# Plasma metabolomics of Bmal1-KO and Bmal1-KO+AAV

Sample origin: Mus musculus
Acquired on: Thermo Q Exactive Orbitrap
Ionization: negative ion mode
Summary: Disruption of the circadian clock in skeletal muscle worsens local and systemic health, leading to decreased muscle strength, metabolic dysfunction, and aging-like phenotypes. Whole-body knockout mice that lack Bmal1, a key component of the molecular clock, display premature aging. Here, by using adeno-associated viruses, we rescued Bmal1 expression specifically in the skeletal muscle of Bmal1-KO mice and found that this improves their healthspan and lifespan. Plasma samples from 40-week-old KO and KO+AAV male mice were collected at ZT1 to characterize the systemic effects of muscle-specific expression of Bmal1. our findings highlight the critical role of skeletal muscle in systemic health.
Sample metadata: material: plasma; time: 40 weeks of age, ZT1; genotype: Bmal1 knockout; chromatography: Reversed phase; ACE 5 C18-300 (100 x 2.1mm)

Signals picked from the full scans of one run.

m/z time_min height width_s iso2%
163.025 1.18 3.2e5 3 -
110.970 1.18 2.8e5 11 -
218.033 1.18 2.8e5 4 -
174.030 1.18 2.4e5 3 -
252.046 1.18 1.9e5 4 -
154.062 1.18 1.0e5 6 -
246.030 1.18 8.8e4 4 -
542.153 1.19 6.7e5 3 7
157.025 1.19 5.4e5 2 -
182.976 1.19 2.1e5 3 -
173.009 1.19 2.1e5 2 -
345.995 1.19 1.8e5 3 -
209.000 1.19 1.7e5 3 -
206.981 1.19 1.5e5 3 -
354.028 1.19 1.5e5 3 -
155.046 1.19 1.0e5 4 -
193.005 1.19 9.5e4 2 -
401.955 1.19 9.1e4 4 -
111.009 1.19 8.7e4 2 -
204.984 1.19 4.0e5 3 -
564.135 1.19 3.1e5 3 -
220.939 1.19 1.8e5 7 -
364.055 1.19 1.7e5 3 -
326.047 1.19 1.5e5 3 -
134.894 1.19 1.5e5 6 -
493.146 1.19 1.1e5 2 39
260.038 1.19 1.1e5 2 -
168.981 1.19 3.0e5 3 -
520.171 1.19 3.0e5 3 6
214.065 1.19 2.7e5 2 -
199.019 1.19 1.3e5 3 -
202.036 1.19 1.1e5 3 -
156.915 1.19 1.0e5 5 -
226.966 1.20 6.0e5 3 39
296.068 1.20 5.0e5 3 -
236.995 1.20 4.6e5 3 -
98.007 1.20 4.5e5 3 -
305.099 1.20 2.8e5 7 -
457.169 1.20 2.8e5 2 -
127.014 1.20 2.6e5 3 -
261.109 1.20 1.8e5 4 -
154.982 1.20 9.8e4 3 -
226.065 1.20 8.9e4 11 -
162.048 1.20 8.7e4 10 -
226.978 1.20 6.3e5 2 -
197.022 1.20 4.1e5 3 -
248.960 1.20 3.4e5 3 -
275.038 1.20 2.3e5 2 -
318.076 1.20 1.9e5 2 -
277.054 1.20 1.5e5 2 -
348.123 1.21 1.5e5 2 -
215.103 1.21 9.5e4 4 -
89.991 1.21 9.3e4 7 -
218.066 1.21 1.8e5 3 -
233.027 1.21 9.8e4 3 -
180.973 1.21 2.9e5 7 -
151.007 1.21 1.4e5 2 -
164.927 1.22 1.4e5 8 -
307.084 1.22 8.5e4 2 -
187.022 1.22 5.2e5 3 -
236.059 1.22 1.3e5 4 -
353.010 1.23 2.4e5 7 -
170.944 1.23 2.3e5 9 -
299.098 1.23 1.3e5 3 -
104.954 1.23 6.2e5 10 -
238.932 1.23 1.3e5 8 -
204.970 1.24 1.3e5 4 -
159.030 1.24 2.6e5 4 -
128.960 1.24 1.3e5 9 -
164.947 1.24 1.3e5 5 -
174.956 1.24 2.5e5 4 -
343.125 1.24 1.1e5 2 -
226.952 1.24 8.7e4 3 -
202.973 1.25 4.3e5 4 -
333.095 1.25 1.6e5 3 -
213.001 1.25 1.6e5 3 -
178.978 1.25 1.1e5 3 -
224.955 1.25 2.7e5 4 -
212.968 1.25 2.2e5 2 -
222.997 1.25 1.3e5 1 -
297.119 1.25 1.2e5 2 -
254.981 1.25 8.8e4 2 -
224.999 1.25 1.7e5 1 -
197.808 1.25 1.4e5 2 -
252.018 1.26 2.2e5 3 -
231.048 1.26 2.0e5 2 -
158.015 1.26 1.7e5 2 -
195.811 1.26 1.2e5 2 -
218.982 1.26 1.0e5 1 -
172.985 1.26 1.0e5 3 -
204.941 1.26 9.7e4 1 -
214.971 1.26 9.6e4 1 -
258.996 1.26 4.4e5 1 -
162.957 1.26 2.1e5 3 -
260.993 1.26 1.4e5 1 -
199.022 1.26 9.9e4 2 -
164.954 1.26 8.8e4 1 -
169.062 1.26 2.1e5 3 -
178.920 1.26 1.1e5 1 -
333.009 1.26 9.9e4 2 -
277.073 1.26 8.5e4 1 -
208.973 1.27 4.2e5 13 -
267.023 1.27 3.8e5 3 -
156.013 1.27 3.5e5 3 -
173.994 1.27 2.9e5 2 -
203.067 1.27 2.7e5 3 -
117.019 1.27 2.5e5 9 -
387.151 1.27 1.4e5 1 -
271.091 1.27 9.8e4 5 -
173.057 1.27 2.5e5 2 -
243.967 1.27 1.2e5 1 -
249.061 1.27 1.2e5 2 -
219.009 1.27 1.0e5 2 -
184.022 1.27 1.0e5 4 -
71.013 1.27 4.7e5 1 -
369.005 1.27 3.6e5 11 -
171.077 1.27 1.8e5 3 -
96.969 1.27 1.3e5 12 -
174.088 1.28 2.4e5 2 -
158.046 1.28 2.2e5 2 -
241.980 1.28 2.0e5 2 -
425.032 1.28 1.3e5 4 -
340.061 1.28 1.3e5 3 -
381.039 1.28 3.6e5 5 -
309.020 1.28 2.1e5 2 -
253.092 1.28 9.1e4 5 -
113.024 1.28 8.0e5 6 -
296.099 1.28 2.3e5 2 -
489.097 1.28 1.7e5 2 -
117.038 1.29 5.2e5 4 -
258.096 1.29 4.5e5 4 -
197.006 1.29 4.0e5 5 -
323.008 1.29 1.9e5 2 -
287.038 1.29 7.8e5 5 -
270.091 1.29 5.7e5 4 -
203.042 1.29 4.4e5 6 -
221.012 1.29 3.7e5 5 -
459.086 1.29 1.8e5 2 -
314.053 1.29 1.1e5 2 -
71.013 1.30 5.3e5 4 -
343.028 1.30 1.7e5 2 -
115.020 1.30 1.6e5 2 -
232.974 1.30 4.0e5 5 -
279.128 1.30 1.9e5 1 -
72.992 1.30 9.1e4 14 -
263.008 1.30 3.8e5 13 -
135.030 1.30 3.3e5 5 -
149.009 1.30 3.0e5 3 -
390.137 1.30 2.2e5 2 -
335.000 1.30 1.8e5 1 -
375.021 1.30 8.7e4 4 -
188.045 1.31 6.4e5 5 -
126.998 1.31 3.7e5 5 -
481.069 1.31 1.9e5 2 -
279.009 1.31 6.3e5 8 -
284.038 1.31 1.7e5 1 -
307.035 1.32 4.3e5 6 -
92.031 1.32 2.1e5 5 -
235.039 1.32 1.8e5 2 -
189.046 1.32 1.0e5 5 -
89.095 1.32 6.4e5 5 -
88.976 1.32 2.6e5 4 -
118.998 1.32 1.9e5 1 -
247.030 1.32 1.7e5 4 -
180.059 1.33 1.6e5 5 -
217.119 1.33 1.4e5 2 -
251.077 1.33 1.3e5 3 -
203.014 1.33 6.5e5 7 -
88.953 1.33 6.0e5 5 -
89.991 1.33 1.2e5 7 -
231.967 1.33 2.2e5 2 -
281.026 1.33 1.3e5 3 -
243.059 1.34 5.8e5 3 -
221.077 1.34 5.1e5 2 -
167.023 1.34 1.5e5 2 -
246.005 1.34 1.4e5 2 -
115.004 1.34 1.4e5 4 -
210.044 1.34 1.0e5 2 -
89.096 1.35 2.7e5 2 -
111.008 1.35 1.1e5 1 -
303.131 1.35 2.4e5 2 -
243.967 1.35 9.9e4 4 -
115.020 1.35 9.0e4 2 -
195.029 1.35 9.0e4 3 -
390.138 1.35 7.7e5 2 -
173.009 1.35 5.0e5 3 -
102.027 1.35 2.7e5 7 -
75.008 1.35 2.2e5 442 -
593.193 1.35 1.8e5 2 -
128.035 1.35 1.6e5 2 -
218.103 1.35 1.3e5 3 -
424.146 1.35 1.1e5 2 -
163.061 1.35 1.0e5 3 -
346.997 1.35 9.1e4 4 -
147.018 1.36 2.4e5 5 -
346.111 1.36 2.0e5 3 -
336.083 1.36 3.0e5 2 -
239.065 1.36 1.6e5 3 -
557.255 1.36 1.0e5 1 -
468.109 1.36 1.0e5 2 -
314.101 1.36 5.5e5 2 27
446.128 1.36 2.5e5 2 -
169.061 1.36 1.2e5 2 -
264.963 1.36 1.1e5 3 -
549.167 1.37 1.0e5 2 -
234.983 1.37 2.1e5 4 -
338.080 1.37 1.0e5 2 -
313.018 1.37 5.2e5 3 -
224.955 1.37 2.3e5 4 -
335.000 1.37 2.0e5 3 -
213.001 1.37 1.3e5 4 -
202.972 1.38 4.8e5 4 31
176.056 1.38 1.2e5 3 -
226.952 1.38 9.1e4 3 -
258.996 1.40 2.1e5 8 -
197.807 1.40 1.3e5 3 -
282.029 1.40 1.2e5 16 -
147.986 1.40 1.1e5 9 -
195.811 1.40 1.1e5 3 -
337.013 1.40 9.7e4 7 -
299.122 1.41 1.5e5 3 -
264.019 1.41 9.0e4 16 -
234.134 1.41 1.3e5 2 -
245.066 1.41 8.9e4 3 -
88.937 1.42 1.6e5 1 -
146.028 1.42 4.5e5 5 -
258.042 1.42 9.2e4 4 -
245.031 1.43 1.2e5 3 -
299.085 1.43 2.5e5 3 -
233.030 1.44 4.5e5 6 -
178.920 1.44 8.8e4 8 -
158.015 1.44 2.0e5 18 -
160.842 1.44 1.8e5 7 -
162.839 1.44 1.7e5 6 -
216.036 1.44 9.4e4 5 -
428.083 1.44 8.6e4 6 -
146.046 1.44 7.2e5 5 -
293.054 1.44 2.7e5 4 -
188.949 1.44 1.6e5 7 -
295.051 1.44 8.8e4 4 -
347.109 1.45 3.5e5 3 -
217.119 1.45 2.6e5 4 -
303.083 1.45 2.3e5 4 -
257.078 1.45 1.7e5 3 -
140.035 1.45 1.4e5 4 -
89.111 1.46 1.4e5 3 -
172.985 1.48 1.1e5 13 -
229.083 1.48 3.8e5 4 -
225.061 1.48 3.5e5 24 -
171.041 1.48 3.0e5 4 -
163.061 1.48 1.4e5 3 -
92.927 1.48 1.2e5 12 -
220.976 1.49 3.5e5 3 -
372.070 1.49 1.0e5 4 -
126.905 1.49 1.1e5 6 -
207.999 1.50 3.1e5 3 -
372.023 1.50 2.7e5 4 -
143.035 1.50 2.0e5 31 -
220.939 1.50 2.0e5 7 -
188.093 1.50 4.8e5 4 -
328.044 1.50 3.2e5 4 -
411.084 1.50 3.1e5 3 -
221.031 1.50 1.6e5 4 -
322.028 1.50 1.4e5 4 -
314.100 1.50 1.3e5 3 -
71.013 1.50 1.3e5 4 -
276.031 1.50 1.2e5 4 -
157.025 1.50 3.3e5 3 -
100.040 1.50 1.5e5 3 -
89.001 1.50 9.9e4 5 -
387.064 1.51 1.8e5 3 -
164.039 1.51 1.6e5 3 -
619.154 1.51 1.5e5 3 29
308.038 1.51 1.4e5 3 -
297.094 1.51 1.3e5 2 -
180.033 1.51 7.9e5 3 5
284.018 1.51 2.5e5 4 -
117.019 1.51 2.3e5 4 -
351.056 1.51 2.5e5 4 -
150.048 1.51 1.7e5 3 -
151.043 1.51 1.1e5 3 -
156.042 1.51 1.0e5 3 -
232.005 1.52 1.4e5 4 -
71.013 1.52 1.2e5 2 -
359.070 1.52 2.8e5 4 -
379.135 1.52 1.9e5 3 -
218.026 1.52 1.8e5 4 -
308.073 1.52 1.5e5 4 -
304.061 1.52 9.3e4 3 -
293.974 1.53 8.9e4 5 -
132.067 1.54 5.9e5 3 -
91.028 1.54 2.3e5 3 -
204.087 1.54 1.7e5 4 -
313.114 1.54 9.4e4 4 -
195.033 1.54 6.9e5 3 5
201.088 1.56 1.5e5 5 -
181.995 1.56 1.4e5 3 -
355.075 1.58 6.7e5 4 -
357.055 1.58 1.1e5 3 -
153.030 1.59 6.6e5 3 -
301.020 1.59 3.2e5 3 32
487.131 1.59 1.2e5 2 -
311.049 1.59 7.4e5 3 -
379.036 1.59 9.6e4 3 -
333.057 1.59 8.7e4 3 -
227.103 1.59 6.1e5 4 -
218.982 1.60 2.5e5 24 -
134.047 1.60 9.7e4 3 -
223.075 1.61 1.6e5 3 -
224.999 1.62 1.9e5 24 -
206.049 1.64 1.7e5 4 -
189.040 1.64 1.3e5 16 -
259.043 1.64 1.2e5 3 -
215.017 1.65 1.2e5 3 -
169.012 1.65 1.2e5 4 -
206.972 1.66 9.5e4 19 -
160.842 1.66 1.4e5 4 -
162.839 1.66 1.2e5 4 -
91.028 1.67 1.2e5 5 -
112.016 1.67 5.8e5 4 -
111.009 1.67 2.6e5 4 -
218.028 1.67 9.2e4 4 -
135.012 1.68 4.5e5 3 6
289.090 1.68 1.8e5 3 -
181.012 1.68 1.3e5 4 -
191.009 1.68 1.2e5 4 -
313.114 1.68 8.8e4 4 -
245.064 1.69 5.6e5 4 -
166.014 1.69 1.7e5 5 -
251.077 1.69 1.5e5 4 -
160.061 1.70 4.0e5 5 -
122.025 1.70 9.0e4 5 -
217.083 1.71 2.3e5 4 -
144.078 1.72 6.2e5 3 -
139.051 1.72 2.3e5 3 5
212.065 1.72 1.1e5 3 -
102.956 1.73 2.2e5 29 -
130.051 1.73 5.2e5 4 -
285.070 1.73 1.3e5 4 -
265.093 1.73 1.3e5 3 -
309.119 1.73 9.8e4 3 -
316.064 1.73 8.9e4 4 -
202.072 1.74 6.0e5 4 1
278.055 1.74 3.8e5 3 35
332.111 1.74 3.3e5 3 3
241.044 1.74 2.7e5 4 -
292.104 1.74 6.6e5 4 2
238.048 1.74 4.4e5 4 31
248.077 1.74 2.6e5 4 -
196.072 1.75 1.1e5 3 -
173.986 1.76 5.8e5 3 4
197.006 1.76 3.2e5 5 -
241.033 1.76 2.4e5 4 -
85.029 1.76 8.5e4 6 -
186.978 1.76 8.5e4 4 -
414.043 1.77 9.8e4 4 -
158.046 1.77 1.3e5 4 12
310.096 1.78 6.0e5 4 4
220.065 1.78 1.9e5 4 5
378.083 1.78 1.0e5 4 -
203.997 1.79 7.4e5 3 5
131.035 1.80 6.3e5 4 -
199.022 1.80 1.6e5 4 -
243.048 1.81 2.2e5 4 -
116.035 1.83 2.9e5 6 -
115.004 1.83 1.2e5 4 -
242.943 1.84 8.8e4 20 -
174.002 1.84 1.4e5 15 -
207.931 1.84 9.3e4 20 -
171.041 1.85 1.4e5 3 -
150.983 1.86 9.3e4 22 -
90.027 1.86 3.3e5 3 -
156.030 1.86 9.6e4 4 -
290.088 1.87 2.4e5 5 -
248.960 1.87 9.5e4 15 -
180.973 1.87 1.8e5 21 -
190.928 1.88 2.6e5 23 -
228.049 1.88 2.1e5 4 -
171.027 1.88 2.8e5 3 -
272.075 1.88 1.5e5 4 -
350.109 1.88 1.2e5 4 -
215.054 1.88 8.5e4 3 -
240.049 1.92 5.1e5 2 -
264.009 1.93 1.7e5 3 -
308.098 1.93 1.6e5 2 -
213.013 1.93 1.4e5 1 -
185.994 1.93 4.3e5 2 35
243.063 1.93 1.9e5 3 30
160.842 1.93 3.4e5 1 -
162.839 1.93 3.0e5 1 -
253.908 1.93 1.6e5 2 -
129.033 1.93 1.1e5 4 -
255.905 1.93 1.0e5 1 -
164.836 1.93 1.0e5 1 -
147.030 1.94 5.5e5 3 -
165.005 1.94 3.7e5 3 -
220.028 1.94 2.2e5 2 -
257.993 1.94 1.6e5 3 -
257.078 1.94 3.7e5 2 -
256.093 1.94 1.0e5 4 -
